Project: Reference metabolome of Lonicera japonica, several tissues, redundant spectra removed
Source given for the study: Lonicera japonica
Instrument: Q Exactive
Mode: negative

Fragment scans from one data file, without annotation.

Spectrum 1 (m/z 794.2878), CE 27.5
61.987 = 1000; 191.055 = 31

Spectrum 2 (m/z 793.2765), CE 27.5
59.012 = 1000; 67.018 = 60; 68.997 = 92; 71.012 = 810; 71.049 = 116; 72.992 = 82; 85.028 = 165; 87.007 = 68; 89.023 = 969; 95.012 = 85; 97.065 = 224; 101.023 = 471; 111.008 = 106; 113.023 = 316; 119.034 = 386; 121.028 = 93; 125.060 = 103; 127.039 = 134; 131.034 = 57; 139.003 = 243; 143.034 = 102; 149.060 = 167; 150.031 = 55; 151.039 = 210; 161.045 = 116; 165.055 = 82; 167.070 = 67; 179.055 = 660; 181.086 = 107; 191.055 = 128; 193.049 = 130; 211.060 = 238; 225.076 = 274; 373.114 = 171; 405.140 = 610; 406.145 = 52

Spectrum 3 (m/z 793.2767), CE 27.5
59.013 = 446; 68.997 = 50; 71.013 = 257; 72.992 = 31; 85.028 = 70; 87.008 = 26; 89.023 = 280; 93.033 = 28; 101.023 = 241; 113.023 = 109; 119.034 = 123; 121.029 = 28; 121.065 = 157; 149.060 = 39; 150.031 = 46; 165.019 = 92; 165.055 = 65; 166.026 = 29; 179.034 = 30; 179.055 = 43; 180.042 = 62; 181.051 = 50; 181.086 = 281; 191.055 = 105; 195.066 = 95; 225.076 = 73; 335.124 = 38; 357.134 = 51; 373.114 = 687; 374.117 = 40; 387.144 = 36; 405.140 = 1000; 406.144 = 66; 565.210 = 41; 613.230 = 69; 631.235 = 29

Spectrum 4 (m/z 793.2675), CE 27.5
59.013 = 24; 68.997 = 22; 69.033 = 20; 71.012 = 23; 80.049 = 33; 93.033 = 29; 94.065 = 39; 97.016 = 22; 101.023 = 35; 120.044 = 38; 122.060 = 154; 124.076 = 192; 127.039 = 53; 136.039 = 32; 148.040 = 333; 150.032 = 21; 150.055 = 91; 153.055 = 47; 165.055 = 32; 166.050 = 64; 168.066 = 66; 181.050 = 28; 191.055 = 50; 194.045 = 22; 195.066 = 36; 231.113 = 40; 273.125 = 176; 291.135 = 140; 317.114 = 59; 335.125 = 1000; 336.128 = 92; 457.135 = 236; 458.140 = 26; 585.240 = 20

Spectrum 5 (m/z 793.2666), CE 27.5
59.012 = 22; 80.049 = 28; 93.033 = 33; 94.065 = 39; 97.016 = 22; 101.023 = 39; 106.065 = 20; 120.044 = 40; 122.060 = 146; 124.076 = 159; 127.039 = 56; 136.039 = 22; 148.039 = 317; 150.031 = 31; 150.055 = 96; 153.055 = 42; 165.055 = 27; 166.050 = 58; 168.066 = 46; 181.050 = 22; 191.055 = 53; 195.066 = 26; 231.113 = 26; 243.114 = 20; 273.124 = 155; 291.135 = 145; 317.114 = 68; 335.125 = 1000; 336.128 = 91; 457.135 = 216; 458.140 = 39

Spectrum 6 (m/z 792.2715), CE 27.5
61.987 = 1000; 93.033 = 23; 191.055 = 38

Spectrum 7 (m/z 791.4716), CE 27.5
61.987 = 56; 68.082 = 51; 71.012 = 131; 78.958 = 1000; 78.984 = 86; 79.956 = 167; 80.964 = 997; 85.028 = 151; 94.980 = 221; 96.968 = 86; 102.876 = 51; 115.919 = 83; 134.975 = 72; 152.995 = 914; 164.986 = 90; 171.005 = 75; 171.102 = 290; 196.894 = 100; 209.117 = 111; 211.133 = 218; 225.007 = 262; 229.144 = 162; 253.217 = 160; 255.233 = 179; 262.708 = 61; 327.218 = 408; 463.209 = 100; 555.258 = 733; 556.258 = 101; 570.188 = 65

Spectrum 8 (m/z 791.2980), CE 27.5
58.005 = 29; 59.013 = 665; 69.033 = 520; 71.013 = 401; 72.992 = 44; 85.028 = 76; 87.007 = 34; 89.023 = 446; 93.033 = 150; 95.013 = 23; 97.028 = 716; 98.032 = 27; 101.023 = 219; 105.034 = 32; 113.023 = 152; 119.034 = 149; 121.029 = 30; 121.065 = 31; 123.044 = 138; 131.034 = 21; 141.019 = 34; 147.044 = 20; 149.060 = 262; 167.070 = 76; 179.055 = 56; 193.050 = 433; 194.054 = 24; 373.114 = 1000; 374.117 = 104; 417.122 = 20

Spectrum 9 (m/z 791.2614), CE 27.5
58.005 = 34; 59.013 = 650; 67.018 = 66; 68.997 = 98; 69.033 = 292; 71.013 = 441; 72.992 = 29; 85.028 = 85; 87.008 = 25; 89.023 = 568; 95.013 = 35; 95.049 = 326; 101.023 = 414; 111.008 = 156; 113.023 = 172; 119.034 = 218; 119.048 = 37; 121.028 = 1000; 121.064 = 47; 122.032 = 41; 123.044 = 184; 127.039 = 107; 139.003 = 160; 143.034 = 53; 147.044 = 67; 149.024 = 39; 161.045 = 55; 165.055 = 182; 179.055 = 358; 179.071 = 82; 181.050 = 39; 191.034 = 46; 223.061 = 263; 371.098 = 299; 372.103 = 31; 403.124 = 256

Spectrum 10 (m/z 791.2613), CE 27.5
59.013 = 656; 67.018 = 75; 68.997 = 79; 69.033 = 254; 71.013 = 434; 72.992 = 29; 85.028 = 66; 87.008 = 34; 89.023 = 487; 95.012 = 34; 95.049 = 247; 99.044 = 26; 101.023 = 369; 111.008 = 164; 113.023 = 171; 119.034 = 191; 119.049 = 39; 121.028 = 1000; 121.065 = 31; 122.032 = 54; 123.044 = 192; 127.039 = 84; 137.060 = 39; 139.003 = 176; 143.034 = 40; 147.044 = 59; 149.023 = 34; 161.045 = 53; 165.055 = 168; 179.056 = 305; 179.071 = 62; 181.050 = 48; 223.061 = 218; 371.098 = 280; 403.125 = 243; 404.128 = 32

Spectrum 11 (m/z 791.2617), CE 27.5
59.013 = 624; 67.018 = 84; 68.997 = 198; 69.033 = 316; 71.013 = 521; 72.992 = 52; 85.028 = 107; 87.007 = 54; 89.023 = 611; 93.033 = 54; 95.013 = 78; 95.049 = 312; 101.023 = 525; 111.008 = 196; 113.023 = 221; 119.034 = 286; 121.028 = 1000; 123.044 = 269; 127.039 = 119; 135.081 = 54; 139.003 = 173; 143.034 = 73; 147.044 = 84; 149.024 = 61; 155.034 = 73; 161.045 = 110; 165.055 = 191; 179.056 = 527; 179.071 = 101; 181.050 = 61; 191.034 = 53; 191.055 = 101; 223.061 = 419; 359.134 = 84; 371.098 = 499; 403.124 = 373

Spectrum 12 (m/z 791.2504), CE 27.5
59.012 = 37; 89.023 = 34; 93.033 = 42; 121.028 = 50; 122.060 = 48; 132.044 = 92; 150.031 = 38; 158.024 = 39; 160.040 = 57; 165.055 = 47; 166.026 = 42; 176.035 = 49; 181.050 = 55; 190.050 = 103; 191.055 = 75; 215.119 = 36; 224.095 = 69; 227.082 = 41; 239.119 = 191; 240.102 = 37; 241.098 = 78; 253.061 = 146; 255.113 = 61; 267.077 = 42; 268.085 = 81; 281.093 = 69; 283.109 = 627; 284.112 = 47; 309.088 = 207; 327.098 = 341; 328.102 = 34; 371.088 = 869; 372.092 = 82; 403.114 = 1000; 404.117 = 110; 629.224 = 54

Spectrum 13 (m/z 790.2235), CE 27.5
59.012 = 750; 60.974 = 878; 68.997 = 308; 69.033 = 206; 71.012 = 551; 73.010 = 107; 85.028 = 141; 89.023 = 503; 93.033 = 88; 95.049 = 151; 101.005 = 229; 101.023 = 881; 113.023 = 229; 119.034 = 235; 121.028 = 291; 123.044 = 83; 153.001 = 237; 165.055 = 88; 167.016 = 261; 169.032 = 254; 179.055 = 185; 185.027 = 177; 191.055 = 126; 223.042 = 79; 237.059 = 98; 239.073 = 96; 265.054 = 205; 283.065 = 252; 371.097 = 100; 375.075 = 127; 401.181 = 195; 402.185 = 152; 403.123 = 112; 445.117 = 494; 489.107 = 1000; 490.109 = 100

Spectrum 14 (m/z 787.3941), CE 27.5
59.012 = 34; 61.987 = 429; 71.012 = 112; 73.028 = 28; 78.958 = 135; 78.985 = 72; 79.956 = 151; 80.964 = 1000; 85.028 = 29; 94.980 = 231; 96.959 = 24; 101.023 = 37; 122.974 = 62; 125.023 = 37; 134.975 = 92; 136.990 = 28; 148.989 = 70; 152.985 = 60; 164.986 = 162; 171.101 = 27; 191.055 = 32; 195.138 = 32; 206.996 = 33; 209.117 = 62; 211.133 = 28; 225.007 = 216; 277.216 = 57; 279.232 = 39; 293.212 = 36; 295.228 = 138; 296.230 = 34; 311.222 = 97; 312.226 = 38; 509.166 = 34; 714.434 = 35; 787.387 = 924

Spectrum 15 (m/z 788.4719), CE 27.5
59.012 = 108; 61.987 = 151; 78.958 = 192; 79.956 = 23; 80.964 = 146; 83.049 = 20; 94.980 = 29; 152.995 = 39; 164.985 = 26; 168.042 = 37; 191.055 = 27; 209.118 = 218; 225.007 = 27; 227.129 = 38; 241.144 = 39; 279.233 = 1000; 280.236 = 80; 452.205 = 22; 714.435 = 502; 715.441 = 83; 728.449 = 42

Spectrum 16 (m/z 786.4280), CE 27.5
61.987 = 1000

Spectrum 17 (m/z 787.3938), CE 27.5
61.987 = 277; 71.013 = 116; 78.958 = 68; 78.985 = 89; 79.956 = 177; 80.964 = 974; 85.028 = 52; 87.007 = 28; 88.987 = 36; 94.980 = 183; 101.023 = 31; 106.980 = 44; 122.974 = 40; 125.023 = 32; 134.975 = 53; 136.990 = 23; 148.991 = 82; 152.985 = 84; 164.985 = 144; 206.996 = 28; 209.117 = 38; 225.007 = 240; 277.217 = 34; 279.232 = 32; 295.227 = 25; 559.259 = 23; 787.392 = 1000

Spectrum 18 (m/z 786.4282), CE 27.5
61.987 = 1000

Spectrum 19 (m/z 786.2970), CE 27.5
59.012 = 26; 61.987 = 493; 71.012 = 24; 78.958 = 27; 85.028 = 42; 93.033 = 34; 121.029 = 28; 133.029 = 24; 151.003 = 27; 173.045 = 21; 191.055 = 317; 199.039 = 20; 255.028 = 21; 256.037 = 25; 283.025 = 21; 284.033 = 384; 285.040 = 1000; 286.044 = 67; 625.227 = 22; 723.302 = 762; 724.305 = 135

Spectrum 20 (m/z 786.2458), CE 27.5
59.013 = 166; 60.992 = 28; 68.013 = 203; 69.033 = 236; 71.013 = 149; 85.028 = 28; 87.007 = 46; 89.023 = 158; 93.033 = 38; 97.028 = 1000; 98.023 = 56; 98.032 = 34; 101.023 = 60; 110.024 = 83; 113.023 = 65; 118.028 = 35; 119.034 = 52; 121.028 = 76; 123.044 = 173; 135.044 = 37; 141.019 = 64; 147.044 = 37; 149.060 = 94; 162.055 = 54; 167.070 = 290; 179.055 = 30; 188.071 = 149; 193.050 = 161; 206.081 = 98; 232.061 = 120; 250.071 = 25; 373.114 = 235; 374.117 = 25; 394.112 = 50; 412.124 = 388; 413.128 = 41

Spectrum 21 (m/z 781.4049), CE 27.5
71.012 = 114; 73.028 = 21; 78.958 = 49; 78.985 = 81; 79.956 = 297; 80.964 = 1000; 85.028 = 26; 87.007 = 39; 94.980 = 206; 97.028 = 26; 101.023 = 26; 106.980 = 38; 122.975 = 34; 125.023 = 35; 134.975 = 80; 136.990 = 20; 148.991 = 91; 152.985 = 81; 164.985 = 149; 206.996 = 44; 225.007 = 305; 255.234 = 30; 735.408 = 26; 763.394 = 364; 764.400 = 74; 781.405 = 660

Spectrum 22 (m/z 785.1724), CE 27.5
61.987 = 51; 121.028 = 1000; 122.032 = 28; 165.018 = 28; 181.065 = 26; 191.034 = 22; 209.045 = 675; 210.048 = 34; 225.055 = 25; 313.072 = 43; 401.087 = 112

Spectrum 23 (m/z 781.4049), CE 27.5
61.987 = 20; 63.961 = 20; 71.012 = 81; 73.028 = 18; 78.958 = 61; 78.985 = 70; 79.956 = 284; 80.964 = 848; 85.028 = 22; 87.007 = 33; 94.980 = 200; 96.959 = 18; 101.023 = 24; 106.980 = 39; 122.975 = 43; 125.024 = 37; 134.975 = 57; 136.990 = 17; 148.990 = 69; 152.985 = 72; 164.985 = 145; 206.997 = 38; 209.118 = 40; 225.007 = 268; 241.011 = 21; 255.233 = 46; 537.273 = 23; 763.393 = 204; 764.393 = 55; 781.404 = 1000

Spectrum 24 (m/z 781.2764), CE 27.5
59.013 = 267; 69.033 = 503; 71.012 = 212; 72.992 = 28; 81.033 = 24; 85.028 = 45; 89.023 = 241; 95.049 = 51; 97.028 = 49; 99.044 = 30; 101.023 = 128; 113.023 = 100; 119.034 = 95; 121.028 = 38; 121.065 = 93; 125.060 = 26; 143.033 = 20; 149.060 = 32; 151.076 = 172; 169.086 = 52; 179.055 = 28; 191.055 = 39; 193.050 = 55; 195.065 = 98; 373.114 = 65; 374.116 = 26; 375.129 = 1000; 376.134 = 97

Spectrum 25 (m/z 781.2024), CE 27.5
59.012 = 22; 71.012 = 41; 78.958 = 361; 89.023 = 49; 96.959 = 179; 96.968 = 1000; 101.023 = 28; 119.034 = 30; 178.135 = 28; 191.055 = 45; 341.108 = 184; 439.087 = 288; 440.090 = 31; 500.378 = 22; 616.972 = 23

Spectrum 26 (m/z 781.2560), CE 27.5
59.012 = 768; 68.997 = 513; 69.033 = 226; 71.013 = 598; 85.028 = 326; 89.023 = 474; 93.033 = 308; 101.023 = 898; 107.049 = 189; 113.023 = 301; 119.034 = 195; 121.028 = 463; 121.065 = 166; 143.034 = 61; 147.044 = 85; 148.052 = 758; 151.039 = 79; 153.055 = 216; 161.045 = 88; 163.076 = 436; 165.055 = 65; 173.060 = 82; 179.034 = 253; 179.055 = 81; 181.049 = 65; 197.045 = 80; 249.077 = 70; 309.098 = 223; 341.087 = 1000; 342.091 = 71; 411.130 = 175; 429.140 = 395; 473.184 = 145; 505.172 = 707; 506.172 = 95; 575.214 = 60

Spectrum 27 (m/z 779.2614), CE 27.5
58.005 = 28; 59.013 = 419; 69.033 = 438; 71.013 = 327; 72.992 = 25; 85.028 = 57; 89.023 = 302; 93.033 = 91; 95.013 = 24; 97.028 = 529; 101.023 = 149; 105.033 = 33; 113.023 = 108; 119.034 = 125; 121.028 = 26; 121.065 = 26; 123.044 = 91; 149.060 = 183; 167.071 = 73; 179.055 = 47; 193.050 = 413; 373.114 = 1000; 374.117 = 81; 375.130 = 64

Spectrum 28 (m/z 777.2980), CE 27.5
59.013 = 72; 109.028 = 48; 121.028 = 63; 135.044 = 48; 137.024 = 160; 149.024 = 116; 150.031 = 214; 163.039 = 55; 164.047 = 49; 165.019 = 1000; 165.055 = 214; 166.023 = 49; 175.039 = 66; 179.034 = 235; 180.042 = 622; 181.048 = 44; 190.063 = 96; 191.055 = 129; 191.071 = 52; 193.050 = 52; 194.058 = 105; 195.066 = 743; 196.069 = 45; 205.086 = 91; 207.066 = 64; 208.074 = 54; 210.053 = 105; 225.076 = 425; 359.150 = 415; 389.159 = 73; 507.203 = 160; 555.223 = 249; 567.224 = 570; 568.227 = 100; 615.245 = 447; 616.246 = 66

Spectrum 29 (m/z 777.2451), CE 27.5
58.005 = 21; 59.013 = 386; 69.033 = 379; 71.013 = 288; 85.028 = 66; 87.008 = 29; 89.023 = 285; 93.033 = 98; 95.013 = 20; 97.028 = 541; 101.023 = 146; 105.033 = 31; 113.023 = 118; 119.034 = 101; 119.049 = 27; 121.028 = 59; 121.065 = 28; 123.044 = 115; 133.029 = 26; 135.044 = 24; 141.019 = 21; 147.044 = 56; 149.060 = 207; 161.045 = 21; 163.039 = 25; 165.055 = 21; 167.070 = 100; 179.055 = 43; 191.034 = 36; 191.055 = 35; 193.050 = 435; 194.054 = 27; 373.114 = 1000; 374.118 = 95; 403.125 = 22

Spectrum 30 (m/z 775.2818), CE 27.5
58.005 = 56; 59.012 = 1000; 61.987 = 38; 68.997 = 61; 71.013 = 821; 72.992 = 77; 85.028 = 154; 87.008 = 76; 89.023 = 892; 93.033 = 69; 95.013 = 91; 101.023 = 418; 113.023 = 270; 119.034 = 330; 131.034 = 55; 135.044 = 39; 137.024 = 39; 143.034 = 75; 149.024 = 39; 149.045 = 39; 150.031 = 67; 155.034 = 61; 161.045 = 87; 165.054 = 51; 166.027 = 48; 177.018 = 38; 179.055 = 187; 181.049 = 53; 191.055 = 209; 195.065 = 69; 283.109 = 68; 285.041 = 48; 327.099 = 59; 417.155 = 41; 511.217 = 37; 565.208 = 99
